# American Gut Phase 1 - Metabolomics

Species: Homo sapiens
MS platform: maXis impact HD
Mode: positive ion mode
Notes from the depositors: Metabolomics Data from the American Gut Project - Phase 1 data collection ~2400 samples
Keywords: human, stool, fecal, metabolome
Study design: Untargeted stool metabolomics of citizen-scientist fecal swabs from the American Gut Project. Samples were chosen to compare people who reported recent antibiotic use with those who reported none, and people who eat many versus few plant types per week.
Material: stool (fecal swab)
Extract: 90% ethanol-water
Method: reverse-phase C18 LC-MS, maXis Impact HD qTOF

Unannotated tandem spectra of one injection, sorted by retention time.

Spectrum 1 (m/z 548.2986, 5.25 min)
    548.299 | 100
    545.338 | 9
    530.281 | 7
    411.238 | 8
    246.151 | 6
    231.173 | 6
    213.164 | 6
    173.132 | 11
    145.104 | 6
    93.069 | 6

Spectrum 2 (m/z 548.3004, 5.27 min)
    548.300 | 100
    545.325 | 5
    530.281 | 9
    528.320 | 4
    473.265 | 4
    411.242 | 6
    361.086 | 4
    351.211 | 5
    310.258 | 6
    231.180 | 5

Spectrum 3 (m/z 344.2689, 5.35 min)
    327.249 | 13
    326.259 | 14
    325.255 | 100
    269.191 | 8
    211.164 | 12
    187.148 | 11
    109.102 | 13
    107.016 | 9
    95.016 | 34
    77.005 | 42

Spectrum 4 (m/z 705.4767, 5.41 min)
    415.282 | 7
    374.279 | 6
    373.272 | 7
    358.282 | 22
    357.278 | 100
    355.265 | 12
    339.275 | 7
    275.206 | 6
    175.149 | 6
    121.100 | 5

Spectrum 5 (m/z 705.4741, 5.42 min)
    415.281 | 10
    375.293 | 9
    373.271 | 14
    358.283 | 23
    357.280 | 100
    355.263 | 15
    339.265 | 9
    337.253 | 11
    225.165 | 11
    161.134 | 7

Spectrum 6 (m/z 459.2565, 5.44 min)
    459.258 | 100
    457.273 | 8
    415.289 | 5
    403.206 | 12
    373.183 | 9
    370.245 | 6
    364.169 | 5
    206.107 | 5
    165.091 | 6
    151.112 | 7

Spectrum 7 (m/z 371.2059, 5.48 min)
    371.206 | 100
    369.241 | 18
    355.264 | 19
    337.239 | 7
    243.172 | 7
    212.239 | 10
    167.146 | 6
    158.041 | 6
    126.026 | 7
    77.008 | 9

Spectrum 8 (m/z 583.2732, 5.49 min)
    583.276 | 100
    581.297 | 40
    524.269 | 15
    523.258 | 24
    521.273 | 19
    464.232 | 15
    463.223 | 20
    343.183 | 11
    201.161 | 23
    87.046 | 14

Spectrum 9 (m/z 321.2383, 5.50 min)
    321.241 | 100
    319.223 | 34
    231.112 | 6
    221.084 | 4
    212.157 | 4
    209.143 | 4
    189.090 | 5
    172.144 | 4
    171.139 | 17
    171.072 | 4

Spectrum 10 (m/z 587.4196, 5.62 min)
    587.421 | 11
    570.394 | 3
    569.388 | 15
    200.173 | 14
    199.169 | 100
    133.086 | 5
    89.060 | 5

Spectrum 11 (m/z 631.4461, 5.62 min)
    631.446 | 18
    614.422 | 5
    613.413 | 12
    200.173 | 14
    199.169 | 100
    133.086 | 6
    89.059 | 5

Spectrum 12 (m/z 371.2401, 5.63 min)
    371.242 | 100
    369.210 | 2
    293.879 | 2
    271.149 | 2
    262.125 | 1
    218.096 | 2
    207.051 | 2
    170.099 | 2
    136.902 | 1
    97.064 | 1

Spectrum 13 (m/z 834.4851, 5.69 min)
    759.554 | 8
    739.510 | 13
    738.508 | 47
    737.505 | 100
    733.539 | 8
    383.334 | 4
    371.152 | 4
    339.299 | 5
    211.145 | 4
    87.047 | 5

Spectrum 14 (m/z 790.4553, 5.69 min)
    710.457 | 6
    709.454 | 6
    695.485 | 17
    694.478 | 47
    693.479 | 100
    689.527 | 6
    371.231 | 6
    200.172 | 8
    199.169 | 24
    89.060 | 6

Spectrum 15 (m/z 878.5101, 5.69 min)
    817.414 | 5
    783.541 | 9
    782.530 | 49
    781.529 | 100
    777.580 | 11
    353.229 | 6
    199.170 | 11
    95.087 | 5
    89.060 | 5
    87.047 | 5

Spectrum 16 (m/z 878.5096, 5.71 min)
    874.641 | 5
    783.529 | 9
    782.531 | 50
    781.526 | 100
    778.590 | 7
    777.580 | 8
    757.352 | 6
    517.287 | 6
    338.221 | 6
    199.168 | 6

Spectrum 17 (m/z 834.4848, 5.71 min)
    830.366 | 4
    779.411 | 4
    739.515 | 19
    738.506 | 44
    737.502 | 100
    734.552 | 4
    733.551 | 9
    719.489 | 5
    446.520 | 4
    277.100 | 4

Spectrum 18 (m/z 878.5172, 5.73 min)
    876.400 | 6
    783.537 | 15
    782.533 | 31
    781.526 | 100
    778.541 | 6
    461.002 | 6
    199.171 | 6
    129.067 | 5
    119.087 | 7
    87.045 | 11

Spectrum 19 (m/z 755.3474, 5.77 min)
    755.356 | 100
    753.445 | 22
    753.370 | 83
    752.393 | 28
    751.396 | 31
    696.323 | 18
    695.373 | 16
    695.323 | 23
    693.355 | 24
    635.305 | 18

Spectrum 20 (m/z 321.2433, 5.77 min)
    321.240 | 100
    319.223 | 49
    303.230 | 3
    259.219 | 4
    213.076 | 3
    203.083 | 3
    167.062 | 4
    162.994 | 3
    159.000 | 5
    117.072 | 4

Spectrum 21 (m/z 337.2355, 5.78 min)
    337.232 | 100
    335.213 | 10
    319.224 | 14
    265.191 | 6
    235.129 | 10
    221.112 | 17
    167.069 | 10
    127.044 | 6
    125.019 | 22
    80.027 | 6

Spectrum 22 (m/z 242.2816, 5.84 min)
    242.283 | 100
    213.106 | 12
    209.011 | 10
    205.152 | 10
    143.083 | 10
    97.102 | 17
    96.054 | 13
    95.086 | 9
    85.106 | 13
    85.065 | 9

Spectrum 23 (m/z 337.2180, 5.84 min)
    335.312 | 71
    335.221 | 100
    319.228 | 48
    249.182 | 96
    221.156 | 45
    193.080 | 55
    179.099 | 34
    179.070 | 38
    153.055 | 57
    125.019 | 93

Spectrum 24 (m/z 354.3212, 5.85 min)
    354.320 | 63
    332.306 | 21
    331.302 | 100
    313.292 | 25
    293.170 | 9
    195.125 | 16
    151.146 | 10
    131.090 | 15
    117.073 | 17
    75.027 | 8

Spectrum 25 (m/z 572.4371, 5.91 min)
    572.440 | 100
    569.269 | 9
    556.415 | 14
    555.405 | 40
    221.139 | 14
    177.110 | 12
    147.117 | 12
    133.085 | 44
    89.061 | 20
    87.045 | 9

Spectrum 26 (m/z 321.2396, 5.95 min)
    321.238 | 100
    319.224 | 44
    308.231 | 3
    233.060 | 4
    229.036 | 3
    211.084 | 3
    181.074 | 3
    137.132 | 3
    137.099 | 3
    81.068 | 3

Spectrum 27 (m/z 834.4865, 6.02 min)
    759.396 | 4
    739.506 | 12
    738.507 | 48
    737.501 | 100
    734.563 | 7
    733.552 | 6
    719.489 | 5
    339.229 | 6
    148.112 | 4
    133.083 | 4

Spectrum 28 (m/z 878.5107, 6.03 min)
    875.112 | 4
    783.538 | 6
    782.535 | 41
    781.529 | 100
    781.413 | 4
    778.582 | 3
    777.577 | 9
    133.105 | 6
    133.087 | 3
    89.060 | 5

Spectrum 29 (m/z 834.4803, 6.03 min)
    760.388 | 3
    759.370 | 5
    739.513 | 10
    738.512 | 33
    737.503 | 100
    734.550 | 3
    733.546 | 8
    719.487 | 4
    399.255 | 4
    339.240 | 5

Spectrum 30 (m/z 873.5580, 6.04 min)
    871.430 | 8
    870.437 | 7
    782.529 | 20
    781.529 | 100
    778.569 | 7
    777.579 | 22
    776.577 | 71
    221.139 | 7
    177.112 | 9
    133.084 | 10

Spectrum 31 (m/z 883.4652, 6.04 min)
    883.465 | 100
    881.429 | 10
    876.746 | 5
    804.566 | 6
    803.568 | 8
    783.529 | 16
    782.530 | 36
    781.546 | 9
    643.348 | 4
    133.086 | 5

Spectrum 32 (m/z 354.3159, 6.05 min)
    354.317 | 53
    349.316 | 7
    332.304 | 18
    331.303 | 100
    314.295 | 8
    313.292 | 26
    295.283 | 9
    131.089 | 11
    95.017 | 11
    75.027 | 8

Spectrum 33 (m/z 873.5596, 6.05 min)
    869.402 | 13
    782.527 | 17
    781.536 | 100
    778.580 | 12
    777.578 | 30
    776.575 | 78
    213.218 | 14
    177.111 | 18
    133.089 | 12
    89.060 | 12

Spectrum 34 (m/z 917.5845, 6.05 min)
    826.556 | 21
    825.555 | 100
    822.614 | 15
    821.607 | 29
    820.601 | 80
    803.566 | 10
    257.242 | 9
    177.113 | 12
    133.086 | 14
    89.062 | 8

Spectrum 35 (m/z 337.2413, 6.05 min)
    335.305 | 55
    335.220 | 100
    249.183 | 45
    235.128 | 30
    194.089 | 21
    181.126 | 21
    179.063 | 39
    157.109 | 19
    153.050 | 24
    125.022 | 72

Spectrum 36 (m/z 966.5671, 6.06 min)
    964.602 | 7
    948.779 | 9
    947.775 | 10
    872.586 | 8
    871.580 | 21
    870.584 | 41
    869.581 | 100
    866.634 | 9
    865.626 | 16
    133.100 | 7

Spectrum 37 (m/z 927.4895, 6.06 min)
    927.492 | 100
    925.440 | 29
    865.430 | 6
    848.596 | 9
    847.600 | 5
    827.566 | 15
    826.563 | 31
    825.571 | 13
    807.397 | 6
    183.119 | 7

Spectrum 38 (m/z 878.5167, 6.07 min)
    876.581 | 5
    783.545 | 6
    782.535 | 31
    781.527 | 100
    778.586 | 6
    777.584 | 7
    377.202 | 5
    277.115 | 6
    277.097 | 7
    89.058 | 7

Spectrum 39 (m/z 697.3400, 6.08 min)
    697.345 | 100
    695.364 | 48
    694.426 | 8
    637.327 | 23
    635.325 | 8
    577.301 | 8
    385.184 | 7
    383.262 | 13
    381.247 | 12
    337.235 | 15

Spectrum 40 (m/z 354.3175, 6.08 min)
    354.317 | 60
    349.307 | 12
    332.305 | 42
    331.302 | 100
    313.295 | 15
    147.077 | 10
    131.090 | 19
    99.061 | 13
    95.015 | 9
    77.007 | 16

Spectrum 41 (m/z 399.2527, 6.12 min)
    399.253 | 100
    397.321 | 61
    397.241 | 18
    380.324 | 34
    379.312 | 75
    359.293 | 20
    323.273 | 21
    299.164 | 45
    199.074 | 56
    101.096 | 23

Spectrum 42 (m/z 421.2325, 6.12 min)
    421.236 | 100
    419.272 | 10
    419.186 | 10
    321.143 | 16
    297.033 | 5
    223.821 | 6
    212.111 | 6
    211.153 | 6
    199.162 | 7
    146.983 | 6

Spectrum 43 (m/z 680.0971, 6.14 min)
    680.099 | 34
    673.447 | 19
    381.242 | 18
    367.268 | 20
    291.231 | 18
    177.115 | 61
    133.085 | 65
    121.066 | 18
    89.061 | 100
    87.043 | 21

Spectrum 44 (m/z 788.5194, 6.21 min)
    788.520 | 7
    773.526 | 2
    291.232 | 2
    228.204 | 13
    227.201 | 100
    177.113 | 4
    133.087 | 10
    89.060 | 9

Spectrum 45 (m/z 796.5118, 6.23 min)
    796.512 | 100
    793.979 | 3
    793.551 | 2
    793.481 | 3
    792.558 | 5
    595.332 | 4
    229.207 | 2
    228.205 | 7
    227.201 | 8
    133.085 | 2

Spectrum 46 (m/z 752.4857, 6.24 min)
    752.486 | 100
    749.954 | 2
    749.534 | 2
    749.447 | 2
    748.533 | 3
    551.304 | 3
    229.207 | 2
    228.204 | 6
    227.200 | 6
    133.086 | 1

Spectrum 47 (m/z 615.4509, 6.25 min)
    615.451 | 13
    598.423 | 4
    597.420 | 11
    228.204 | 15
    227.201 | 100
    177.112 | 2
    133.086 | 6
    89.060 | 5

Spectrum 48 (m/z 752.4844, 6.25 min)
    752.485 | 100
    749.958 | 2
    749.537 | 2
    748.534 | 2
    551.304 | 3
    359.295 | 6
    229.207 | 2
    228.206 | 5
    227.201 | 5
    89.060 | 2

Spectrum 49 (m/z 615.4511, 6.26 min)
    615.451 | 12
    598.425 | 4
    597.421 | 12
    228.204 | 16
    227.201 | 100
    133.086 | 5
    89.060 | 4

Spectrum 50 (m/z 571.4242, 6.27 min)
    571.425 | 8
    554.396 | 4
    553.396 | 13
    228.204 | 14
    227.201 | 100
    133.086 | 4
    89.060 | 4

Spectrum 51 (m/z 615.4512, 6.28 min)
    615.451 | 19
    598.425 | 6
    597.422 | 16
    228.204 | 16
    227.201 | 100
    177.112 | 2
    133.086 | 5
    89.060 | 5

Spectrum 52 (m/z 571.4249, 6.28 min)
    571.424 | 9
    554.398 | 5
    553.395 | 14
    228.204 | 16
    227.201 | 100
    133.086 | 4
    89.060 | 4

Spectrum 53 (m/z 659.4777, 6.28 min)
    659.477 | 16
    642.451 | 4
    641.448 | 10
    228.204 | 16
    227.201 | 100
    177.113 | 2
    133.086 | 6
    89.060 | 6

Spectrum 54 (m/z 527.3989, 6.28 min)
    527.398 | 5
    510.373 | 5
    509.368 | 14
    228.204 | 15
    227.201 | 100
    133.086 | 3
    89.060 | 3

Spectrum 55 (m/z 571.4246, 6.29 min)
    571.424 | 13
    554.398 | 6
    553.395 | 20
    228.204 | 16
    227.201 | 100
    177.112 | 2
    133.086 | 4
    89.060 | 4

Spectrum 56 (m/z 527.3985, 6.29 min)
    527.398 | 5
    510.373 | 5
    509.369 | 15
    228.204 | 15
    227.201 | 100
    133.086 | 4
    89.060 | 3

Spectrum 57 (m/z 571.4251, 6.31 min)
    571.426 | 10
    554.399 | 5
    553.395 | 15
    228.204 | 15
    227.201 | 100
    133.086 | 4
    89.060 | 4

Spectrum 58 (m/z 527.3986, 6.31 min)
    527.398 | 5
    510.371 | 4
    509.369 | 15
    228.204 | 15
    227.201 | 100
    133.086 | 3
    89.060 | 3

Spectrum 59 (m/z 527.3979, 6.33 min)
    527.398 | 5
    510.373 | 4
    509.369 | 17
    228.204 | 15
    227.201 | 100
    133.086 | 3
    89.060 | 3

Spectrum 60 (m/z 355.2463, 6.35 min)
    355.246 | 100
    349.315 | 5
    332.308 | 10
    331.302 | 24
    313.292 | 6
    131.089 | 6
    117.074 | 7
    107.052 | 3
    77.005 | 5
    75.026 | 4

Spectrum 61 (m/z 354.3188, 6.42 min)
    354.319 | 40
    349.312 | 14
    332.299 | 13
    331.302 | 100
    313.294 | 33
    131.088 | 14
    117.072 | 16
    113.078 | 11
    77.006 | 13
    75.027 | 14

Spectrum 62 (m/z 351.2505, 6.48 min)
    351.253 | 100
    349.317 | 14
    349.188 | 14
    331.305 | 48
    313.290 | 23
    227.198 | 11
    167.031 | 16
    117.074 | 20
    93.035 | 14
    85.045 | 14

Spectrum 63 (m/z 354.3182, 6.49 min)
    354.321 | 49
    349.311 | 12
    332.308 | 23
    331.304 | 100
    313.293 | 23
    147.082 | 8
    131.088 | 27
    117.074 | 14
    77.006 | 13
    75.025 | 8

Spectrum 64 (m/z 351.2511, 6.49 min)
    351.251 | 100
    331.305 | 62
    313.280 | 12
    181.045 | 11
    153.106 | 12
    147.086 | 15
    135.082 | 10
    131.090 | 28
    121.067 | 15
    117.073 | 37

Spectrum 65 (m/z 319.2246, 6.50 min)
    319.225 | 100
    317.200 | 1
    310.938 | 1
    289.153 | 1
    288.228 | 2
    265.255 | 2
    203.200 | 1
    179.077 | 1
    168.186 | 1
    163.123 | 1

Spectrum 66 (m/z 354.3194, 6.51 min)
    354.318 | 55
    349.317 | 19
    332.308 | 24
    331.304 | 100
    313.294 | 28
    131.089 | 16
    117.073 | 25
    95.016 | 10
    77.005 | 8
    75.026 | 23

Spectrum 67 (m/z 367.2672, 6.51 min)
    367.266 | 100
    339.185 | 6
    305.121 | 5
    287.219 | 7
    227.129 | 8
    227.026 | 6
    171.036 | 8
    130.099 | 5
    121.062 | 8
    93.065 | 6

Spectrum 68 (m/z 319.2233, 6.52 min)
    319.225 | 100
    287.926 | 3
    269.230 | 3
    265.253 | 6
    261.182 | 3
    242.113 | 4
    207.175 | 3
    137.137 | 3
    133.101 | 4
    101.060 | 3

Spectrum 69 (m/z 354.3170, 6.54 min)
    354.320 | 63
    349.313 | 15
    332.306 | 22
    331.303 | 100
    313.291 | 32
    147.081 | 8
    113.079 | 8
    95.016 | 9
    77.006 | 11
    75.027 | 9

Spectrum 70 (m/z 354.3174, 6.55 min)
    354.316 | 46
    332.305 | 25
    331.303 | 100
    313.291 | 34
    131.086 | 9
    117.074 | 11
    99.062 | 7
    95.015 | 7
    77.006 | 19
    75.027 | 7

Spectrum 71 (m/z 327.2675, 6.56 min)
    327.272 | 100
    325.250 | 5
    310.317 | 6
    310.266 | 7
    309.267 | 7
    159.084 | 5
    109.103 | 9
    97.101 | 13
    95.017 | 35
    77.006 | 57

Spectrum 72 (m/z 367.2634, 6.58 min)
    367.262 | 100
    365.252 | 4
    359.280 | 7
    277.165 | 6
    180.985 | 5
    149.016 | 5
    146.108 | 5
    142.008 | 4
    133.077 | 4
    100.980 | 6

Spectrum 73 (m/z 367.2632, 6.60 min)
    367.264 | 100
    365.757 | 4
    359.034 | 4
    331.309 | 4
    267.316 | 4
    231.212 | 4
    212.151 | 4
    198.834 | 4
    175.118 | 4
    127.093 | 4

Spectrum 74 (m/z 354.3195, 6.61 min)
    354.317 | 59
    332.307 | 22
    331.303 | 100
    313.292 | 30
    295.278 | 8
    147.081 | 10
    131.090 | 19
    117.073 | 12
    113.081 | 9
    75.027 | 15

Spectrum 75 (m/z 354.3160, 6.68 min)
    354.319 | 43
    349.312 | 11
    332.305 | 25
    331.302 | 100
    314.292 | 9
    313.293 | 26
    147.084 | 10
    131.089 | 9
    117.073 | 16
    95.016 | 11

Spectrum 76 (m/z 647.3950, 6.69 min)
    647.400 | 100
    645.584 | 10
    644.587 | 18
    644.444 | 8
    643.587 | 9
    337.238 | 8
    227.199 | 14
    171.015 | 16
    137.009 | 9
    121.012 | 8

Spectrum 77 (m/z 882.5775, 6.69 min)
    882.578 | 100
    880.495 | 18
    879.469 | 19
    819.459 | 13
    292.236 | 15
    291.228 | 21
    247.204 | 14
    133.085 | 16
    89.060 | 13
    87.045 | 14

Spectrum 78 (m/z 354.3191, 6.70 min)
    354.318 | 55
    349.315 | 10
    332.306 | 20
    331.303 | 100
    313.291 | 24
    147.083 | 10
    117.074 | 9
    113.080 | 6
    77.005 | 8
    75.026 | 7

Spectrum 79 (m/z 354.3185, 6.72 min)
    354.319 | 67
    349.315 | 11
    332.306 | 15
    331.302 | 100
    313.293 | 25
    147.082 | 6
    131.089 | 12
    117.074 | 9
    99.062 | 7
    77.005 | 10

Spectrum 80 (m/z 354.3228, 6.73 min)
    354.320 | 69
    349.311 | 7
    332.307 | 20
    331.303 | 100
    313.291 | 32
    131.088 | 10
    117.073 | 14
    95.015 | 10
    77.006 | 16
    75.027 | 10

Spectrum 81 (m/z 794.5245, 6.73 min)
    794.524 | 100
    792.501 | 10
    791.481 | 9
    291.230 | 14
    247.206 | 14
    205.109 | 12
    177.125 | 11
    133.086 | 17
    131.069 | 13
    89.060 | 14

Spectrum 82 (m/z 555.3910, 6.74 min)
    555.393 | 14
    553.305 | 9
    509.365 | 2
    283.261 | 2
    255.234 | 8
    231.212 | 4
    228.205 | 11
    227.201 | 100
    133.086 | 4
    89.058 | 2

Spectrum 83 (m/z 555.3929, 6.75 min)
    555.393 | 19
    553.297 | 9
    552.328 | 2
    537.383 | 2
    509.374 | 4
    255.234 | 4
    228.206 | 19
    227.200 | 100
    205.110 | 3
    89.059 | 2

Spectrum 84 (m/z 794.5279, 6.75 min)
    794.530 | 100
    791.595 | 9
    555.367 | 8
    291.227 | 8
    247.206 | 12
    205.106 | 8
    177.112 | 11
    165.091 | 15
    133.086 | 14
    89.060 | 19

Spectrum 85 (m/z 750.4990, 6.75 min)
    750.496 | 100
    693.387 | 39
    691.405 | 26
    671.400 | 26
    633.361 | 25
    311.278 | 31
    291.233 | 44
    247.206 | 25
    147.117 | 26
    133.087 | 41

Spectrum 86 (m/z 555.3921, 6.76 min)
    555.395 | 18
    553.326 | 6
    553.299 | 6
    537.364 | 3
    509.366 | 4
    255.231 | 7
    228.203 | 18
    227.201 | 100
    133.085 | 2
    89.059 | 4

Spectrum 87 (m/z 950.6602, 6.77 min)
    950.664 | 45
    948.545 | 3
    934.631 | 4
    893.477 | 5
    299.258 | 3
    256.236 | 12
    255.233 | 100
    133.084 | 11
    89.060 | 5
    87.046 | 4

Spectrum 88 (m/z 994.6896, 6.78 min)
    994.684 | 40
    935.446 | 5
    875.469 | 7
    757.843 | 4
    256.236 | 24
    255.233 | 100
    229.158 | 5
    177.113 | 7
    133.088 | 5
    87.044 | 5

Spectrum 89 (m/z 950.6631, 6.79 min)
    950.664 | 33
    299.255 | 3
    256.235 | 14
    255.232 | 100
    177.112 | 4
    133.087 | 11
    89.060 | 9
    87.044 | 3

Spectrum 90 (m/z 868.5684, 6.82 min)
    868.570 | 100
    865.623 | 6
    865.482 | 2
    864.618 | 8
    639.351 | 2
    257.238 | 4
    256.233 | 8
    255.233 | 13
    255.202 | 1
    133.096 | 1

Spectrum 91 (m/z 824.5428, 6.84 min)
    824.544 | 100
    822.609 | 1
    821.587 | 4
    820.596 | 7
    803.565 | 2
    595.332 | 3
    257.238 | 5
    256.237 | 7
    255.231 | 11
    89.060 | 2

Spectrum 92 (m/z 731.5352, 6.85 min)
    731.535 | 21
    714.507 | 3
    713.505 | 7
    256.235 | 18
    255.232 | 100
    177.112 | 3
    133.086 | 7
    89.060 | 5

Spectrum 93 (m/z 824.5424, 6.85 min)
    824.543 | 100
    821.587 | 5
    820.589 | 7
    803.564 | 2
    595.329 | 2
    257.237 | 4
    256.233 | 9
    255.232 | 10
    133.086 | 3
    89.060 | 2

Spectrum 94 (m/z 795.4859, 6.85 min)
    795.490 | 100
    793.489 | 35
    791.542 | 2
    735.487 | 2
    480.363 | 3
    412.747 | 1
    377.237 | 2
    321.254 | 2
    255.231 | 8
    101.060 | 2

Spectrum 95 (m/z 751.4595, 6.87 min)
    751.461 | 100
    749.468 | 41
    693.389 | 3
    691.399 | 3
    633.371 | 2
    573.344 | 3
    571.367 | 3
    513.322 | 2
    255.231 | 7
    177.113 | 2

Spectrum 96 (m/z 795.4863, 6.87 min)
    795.487 | 100
    793.494 | 54
    792.548 | 2
    735.486 | 2
    734.404 | 2
    553.345 | 2
    255.229 | 8
    133.085 | 4
    89.059 | 3
    87.045 | 2

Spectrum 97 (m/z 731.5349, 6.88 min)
    731.535 | 33
    714.511 | 3
    713.506 | 10
    256.236 | 19
    255.232 | 100
    177.112 | 2
    133.086 | 5
    89.060 | 6

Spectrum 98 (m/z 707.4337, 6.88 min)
    707.437 | 100
    705.441 | 53
    647.449 | 2
    647.418 | 2
    368.272 | 2
    367.257 | 2
    291.230 | 1
    255.232 | 11
    133.089 | 2
    87.047 | 3

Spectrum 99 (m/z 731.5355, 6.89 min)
    731.535 | 19
    714.507 | 2
    713.506 | 6
    257.239 | 2
    256.236 | 19
    255.232 | 100
    177.112 | 3
    133.086 | 7
    89.060 | 4

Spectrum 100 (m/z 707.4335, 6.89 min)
    707.434 | 100
    705.440 | 65
    704.161 | 2
    647.433 | 4
    376.189 | 2
    367.266 | 4
    255.232 | 6
    242.283 | 2
    171.114 | 1
    133.085 | 2

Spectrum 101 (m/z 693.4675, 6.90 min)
    693.467 | 11
    691.462 | 100

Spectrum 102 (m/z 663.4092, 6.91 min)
    663.410 | 100
    661.412 | 73
    643.594 | 7
    603.405 | 5
    391.308 | 6
    367.262 | 6
    255.230 | 5
    171.013 | 9
    155.018 | 5
    153.004 | 8

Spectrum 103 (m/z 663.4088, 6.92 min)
    663.410 | 100
    661.415 | 49
    644.582 | 4
    643.590 | 21
    607.346 | 3
    605.368 | 4
    391.306 | 8
    255.236 | 4
    171.015 | 8
    137.009 | 6

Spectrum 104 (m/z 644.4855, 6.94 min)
    644.485 | 4
    642.479 | 41
    626.453 | 4
    625.453 | 12
    391.305 | 2
    256.236 | 20
    255.232 | 100
    177.112 | 2
    133.086 | 5
    89.060 | 5

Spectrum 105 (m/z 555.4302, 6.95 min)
    555.430 | 11
    538.404 | 7
    537.400 | 23
    256.235 | 17
    255.232 | 100
    133.087 | 3
    89.060 | 3

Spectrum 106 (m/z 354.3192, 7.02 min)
    354.319 | 66
    349.313 | 15
    333.303 | 6
    332.307 | 33
    331.303 | 100
    313.292 | 30
    131.089 | 11
    117.072 | 14
    77.005 | 8
    75.026 | 9

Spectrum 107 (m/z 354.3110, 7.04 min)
    349.313 | 12
    332.307 | 18
    331.302 | 100
    313.293 | 26
    147.086 | 10
    131.089 | 10
    117.073 | 14
    99.064 | 9
    95.015 | 11
    77.005 | 15

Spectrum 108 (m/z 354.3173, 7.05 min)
    354.319 | 60
    349.313 | 12
    332.307 | 30
    331.304 | 100
    313.290 | 30
    147.085 | 11
    131.088 | 14
    117.073 | 13
    77.006 | 12
    75.026 | 12

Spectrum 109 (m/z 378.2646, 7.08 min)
    378.266 | 100
    360.253 | 5
    334.269 | 4
    256.230 | 3
    255.232 | 17
    227.201 | 6
    136.040 | 16
    136.013 | 3
    111.118 | 3
    95.088 | 3

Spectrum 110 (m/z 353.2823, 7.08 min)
    349.314 | 15
    332.304 | 15
    331.302 | 100
    313.291 | 22
    147.083 | 11
    131.089 | 10
    117.073 | 8
    95.016 | 10
    77.006 | 12
    75.026 | 9

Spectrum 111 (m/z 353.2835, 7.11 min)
    349.308 | 9
    332.306 | 13
    331.302 | 100
    313.294 | 42
    295.279 | 12
    131.087 | 18
    117.074 | 22
    99.064 | 13
    77.005 | 13
    75.027 | 19

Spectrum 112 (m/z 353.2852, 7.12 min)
    353.288 | 11
    332.307 | 10
    331.302 | 100
    314.296 | 7
    313.292 | 17
    147.083 | 7
    131.088 | 15
    121.068 | 8
    117.074 | 17
    77.007 | 10

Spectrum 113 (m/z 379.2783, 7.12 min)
    379.278 | 100
    365.295 | 9
    363.320 | 19
    360.255 | 26
    301.251 | 15
    225.222 | 13
    145.042 | 16
    137.045 | 8
    136.039 | 39
    113.054 | 9

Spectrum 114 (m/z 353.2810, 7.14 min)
    353.279 | 9
    332.305 | 12
    331.302 | 100
    313.293 | 38
    147.083 | 13
    131.087 | 14
    117.073 | 15
    95.016 | 9
    77.005 | 12
    75.027 | 11

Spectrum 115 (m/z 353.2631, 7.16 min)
    349.313 | 12
    332.307 | 19
    331.302 | 100
    313.293 | 26
    295.282 | 4
    131.089 | 8
    117.073 | 10
    99.062 | 6
    77.005 | 9
    75.026 | 7

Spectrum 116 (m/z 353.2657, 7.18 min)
    353.269 | 56
    349.318 | 8
    332.307 | 21
    331.302 | 100
    313.291 | 29
    147.082 | 9
    131.089 | 14
    117.073 | 15
    95.015 | 9
    77.007 | 14

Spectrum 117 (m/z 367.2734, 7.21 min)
    365.163 | 63
    336.262 | 100
    335.265 | 84
    326.263 | 68
    201.150 | 59
    201.125 | 59
    197.100 | 64
    179.122 | 57
    175.147 | 57
    134.976 | 59

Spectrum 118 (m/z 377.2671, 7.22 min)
    377.273 | 100
    363.315 | 31
    319.264 | 28
    302.252 | 28
    301.248 | 78
    249.030 | 28
    221.144 | 28
    136.037 | 92
    113.056 | 42
    93.068 | 28
